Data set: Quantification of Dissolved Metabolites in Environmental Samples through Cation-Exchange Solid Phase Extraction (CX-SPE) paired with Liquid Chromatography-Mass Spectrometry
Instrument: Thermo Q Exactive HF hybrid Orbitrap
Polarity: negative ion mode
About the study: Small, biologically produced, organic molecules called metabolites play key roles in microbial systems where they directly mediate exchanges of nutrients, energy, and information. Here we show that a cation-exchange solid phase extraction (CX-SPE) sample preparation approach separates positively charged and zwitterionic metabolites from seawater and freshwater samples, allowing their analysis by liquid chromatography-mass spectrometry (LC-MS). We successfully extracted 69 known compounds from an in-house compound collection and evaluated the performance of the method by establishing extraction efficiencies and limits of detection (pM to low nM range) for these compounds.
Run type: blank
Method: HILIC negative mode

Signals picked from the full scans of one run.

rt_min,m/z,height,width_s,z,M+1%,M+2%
4.59,167.053,1.4e5,9,-,-,-
4.59,232.925,1.3e5,96,-,-,-
4.59,379.138,5.1e4,37,-,-,-
4.59,170.082,4.8e4,26,-,-,-
4.59,129.030,3.8e4,43,-,-,-
4.60,109.051,7.5e4,8,-,-,-
4.60,137.046,6.5e4,8,-,-,-
4.60,93.045,4.8e4,26,-,-,-
4.60,134.046,4.2e4,18,-,-,-
4.60,139.975,3.8e4,15,-,-,-
4.62,122.035,2.6e5,12,-,-,-
4.62,107.024,2.2e5,16,-,-,-
4.62,149.046,1.8e5,8,-,-,-
4.62,123.067,1.6e5,9,-,-,-
4.62,125.035,1.2e5,12,-,-,-
4.62,261.097,9.8e4,32,-,-,-
4.62,188.057,7.8e4,12,-,-,-
4.62,164.046,7.7e4,23,-,-,-
4.62,98.035,7.5e4,22,-,-,-
4.62,94.040,6.5e4,19,-,-,-
4.62,193.073,6.3e4,11,-,-,-
4.62,211.074,6.2e4,8,-,-,-
4.62,179.057,5.2e4,21,-,-,-
4.62,139.050,4.7e4,25,-,-,-
4.62,125.071,4.6e4,37,-,-,-
4.62,146.054,4.5e4,7,-,-,-
4.62,164.057,4.5e4,11,-,-,-
4.62,149.054,3.8e4,9,-,-,-
4.62,158.054,3.7e4,10,-,-,-
4.62,153.066,3.5e4,8,-,-,-
4.64,218.105,5.0e4,38,-,-,-
4.64,225.077,4.5e4,34,-,-,-
4.64,200.057,4.3e4,17,-,-,-
4.65,125.899,4.7e4,34,-,-,-
4.67,79.956,1.8e5,35,-,-,-
4.67,173.957,1.2e5,83,-,-,-
4.67,113.035,1.0e5,43,-,-,-
4.67,174.954,8.2e4,94,-,-,-
4.67,168.992,5.8e4,39,-,-,-
4.67,155.946,5.6e4,48,-,-,-
4.67,82.960,4.4e4,33,-,-,-
4.68,212.132,6.9e4,180,-,-,-
4.68,161.035,6.9e4,20,-,-,-
4.68,194.940,6.3e4,31,-,-,-
4.68,94.997,4.5e4,75,-,-,-
4.68,134.972,3.7e4,56,-,-,-
4.70,96.044,3.6e4,43,-,-,-
4.71,123.019,5.5e4,48,-,-,-
4.73,122.024,1.5e5,43,-,-,-
4.73,61.005,5.6e4,15,-,-,-
4.75,90.009,2.3e5,16,-,-,-
4.75,93.008,1.7e5,26,-,-,-
4.75,162.030,5.4e4,22,-,-,-
4.75,147.056,3.9e4,12,-,-,-
4.75,117.091,3.7e4,24,-,-,-
4.76,252.101,4.7e4,8,-,-,-
4.81,140.985,5.0e4,43,-,-,-
4.81,185.154,4.3e4,56,-,-,-
4.81,197.083,3.7e4,12,-,-,-
4.82,225.077,4.7e4,8,-,-,-
4.84,265.157,3.9e4,32,-,-,-
4.86,139.032,2.8e5,23,-,-,-
4.86,167.053,1.2e5,22,-,-,-
4.86,229.993,6.8e4,35,-,-,-
4.86,151.051,3.9e4,12,-,-,-
4.87,168.030,4.0e4,10,-,-,-
4.89,201.509,5.7e4,21,-,-,-
4.90,61.998,7.4e4,56,-,-,-
4.90,288.058,6.9e4,29,-,-,-
4.90,156.988,5.7e4,14,-,-,-
4.92,126.904,1.8e5,16,-,-,-
4.92,313.932,1.4e5,8,-,-,-
4.92,172.121,5.2e4,11,-,-,-
4.92,421.170,4.5e4,48,-,-,-
4.93,61.017,8.4e4,6,-,-,-
4.95,228.205,4.5e4,67,-,-,-
4.95,269.249,4.5e4,8,-,-,-
4.96,161.083,1.1e5,21,-,-,-
4.96,158.054,5.5e4,8,-,-,-
4.96,139.050,5.1e4,7,-,-,-
4.96,236.953,4.2e4,7,-,-,-
4.96,207.050,4.2e4,30,-,-,-
4.98,157.012,4.5e4,7,-,-,-
5.00,61.978,2.2e5,5,-,-,-
5.01,146.054,5.2e4,9,-,-,-
5.03,62.023,4.6e4,6,-,-,-
5.04,249.970,1.6e5,205,-,-,-
5.04,227.194,8.7e4,6,-,-,-
5.06,214.080,2.0e5,17,-,-,-
5.06,304.086,1.3e5,11,-,-,-
5.06,202.073,1.2e5,31,-,-,-
5.07,89.013,1.3e5,19,-,-,-
5.07,76.987,8.8e4,10,-,-,-
5.07,293.761,6.2e4,16,-,-,-
5.09,61.116,1.9e5,18,-,-,-
5.09,221.875,1.1e5,15,-,-,-
5.10,90.009,2.5e5,9,-,-,-
5.10,62.114,2.4e5,6,-,-,-
5.10,116.024,1.5e5,10,-,-,-
5.10,108.019,1.5e5,9,-,-,-
5.12,161.913,2.2e5,10,-,-,-
5.12,251.032,1.8e5,19,-,-,-
5.12,515.174,1.8e5,6,-,-,-
5.12,227.195,1.1e5,10,-,-,-
5.12,473.283,9.9e4,17,-,-,-
5.12,265.148,8.8e4,14,-,-,-
5.12,231.943,8.0e4,10,-,-,-
5.12,61.017,7.8e4,17,-,-,-
5.12,200.173,6.3e4,37,-,-,-
5.12,243.900,5.2e4,12,-,-,-
5.13,250.892,2.7e5,10,-,-,-
5.13,183.037,1.5e5,9,-,-,-
5.15,346.872,5.1e4,13,-,-,-
5.16,215.997,8.1e4,20,-,-,-
5.16,201.509,7.6e4,24,-,-,-
5.16,61.036,7.0e4,24,-,-,-
5.16,222.063,6.8e4,18,-,-,-
5.16,444.199,5.2e4,8,-,-,-
5.16,293.753,5.1e4,14,-,-,-
5.18,93.008,2.3e5,4,-,-,-
5.18,141.001,1.4e5,58,-,-,-
5.18,61.027,8.3e4,54,-,-,-
5.18,135.030,6.4e4,7,-,-,-
5.18,142.040,6.1e4,21,-,-,-
5.18,257.240,5.5e4,8,-,-,-
5.20,112.998,1.1e5,16,-,-,-
5.20,223.872,9.6e4,16,-,-,-
5.21,149.076,7.1e4,16,-,-,-
5.23,199.073,6.1e4,17,-,-,-
5.23,148.070,5.7e4,15,-,-,-
5.24,313.932,1.2e5,8,-,-,-
5.24,185.154,5.1e4,8,-,-,-
5.24,134.972,4.9e4,15,-,-,-
5.24,117.045,3.8e4,19,-,-,-
5.26,390.176,1.5e5,13,-,-,-
5.26,129.030,3.8e4,8,-,-,-
5.26,136.100,3.6e4,11,-,-,-
5.27,210.078,1.1e5,23,-,-,-
5.27,155.035,5.7e4,17,-,-,-
5.27,285.271,4.0e4,39,-,-,-
5.32,172.121,8.3e4,23,-,-,-
5.32,251.997,3.6e4,8,-,-,-
5.35,167.053,1.7e5,30,-,-,-
5.35,61.004,5.0e4,12,-,-,-
5.35,228.033,4.8e4,13,-,-,-
5.35,208.043,4.3e4,43,-,-,-
5.35,250.145,4.1e4,18,-,-,-
5.35,170.101,3.9e4,10,-,-,-
5.35,93.017,3.5e4,15,-,-,-
5.37,122.967,1.3e5,36,-,-,-
5.37,378.146,6.4e4,40,-,-,-
5.37,119.946,3.7e4,28,-,-,-
5.38,122.035,2.7e5,7,-,-,-
5.38,123.067,2.1e5,7,-,-,-
5.38,138.066,2.1e5,14,-,-,-
5.38,177.078,2.0e5,7,-,-,-
5.38,172.062,2.0e5,14,-,-,-
5.38,187.062,1.8e5,11,-,-,-
5.38,119.060,1.3e5,4,-,-,-
5.38,216.089,1.2e5,7,-,-,-
5.38,200.094,1.2e5,4,-,-,-
5.38,183.067,1.0e5,11,-,-,-
5.38,107.037,9.4e4,12,-,-,-
5.38,156.056,9.2e4,14,-,-,-
5.38,191.093,9.1e4,14,-,-,-
5.38,133.059,7.5e4,23,-,-,-
5.38,228.089,7.4e4,20,-,-,-
5.38,110.043,7.0e4,23,-,-,-
5.38,120.019,6.4e4,17,-,-,-
5.38,138.030,6.1e4,10,-,-,-
5.38,255.100,5.8e4,13,-,-,-
5.38,172.051,5.7e4,10,-,-,-
5.38,122.054,5.2e4,10,-,-,-
5.38,103.039,4.3e4,30,-,-,-
5.38,178.062,3.9e4,11,-,-,-
5.38,172.070,3.7e4,12,-,-,-
5.38,94.004,3.7e4,12,-,-,-
5.38,226.181,3.7e4,14,-,-,-
5.38,162.030,3.6e4,9,-,-,-
5.40,137.046,5.6e4,13,-,-,-
5.43,150.067,2.7e5,14,-,-,-
5.43,122.035,2.5e5,8,-,-,-
5.43,96.056,2.2e5,19,-,-,-
5.43,173.083,1.9e5,9,-,-,-
5.43,162.067,1.8e5,15,-,-,-
5.43,135.067,1.7e5,14,-,-,-
5.43,162.078,1.7e5,9,-,-,-
5.43,121.040,1.3e5,13,-,-,-
5.43,165.077,1.0e5,22,-,-,-
5.43,158.046,7.9e4,11,-,-,-
5.43,187.073,5.2e4,19,-,-,-
5.43,146.046,5.1e4,12,-,-,-
5.43,200.057,4.9e4,12,-,-,-
5.43,229.084,4.8e4,13,-,-,-
5.43,218.105,4.4e4,13,-,-,-
5.43,121.059,4.2e4,11,-,-,-
5.43,176.094,3.6e4,11,-,-,-
5.45,204.089,6.7e4,9,-,-,-
5.45,164.046,5.6e4,17,-,-,-
5.45,94.996,4.5e4,42,-,-,-
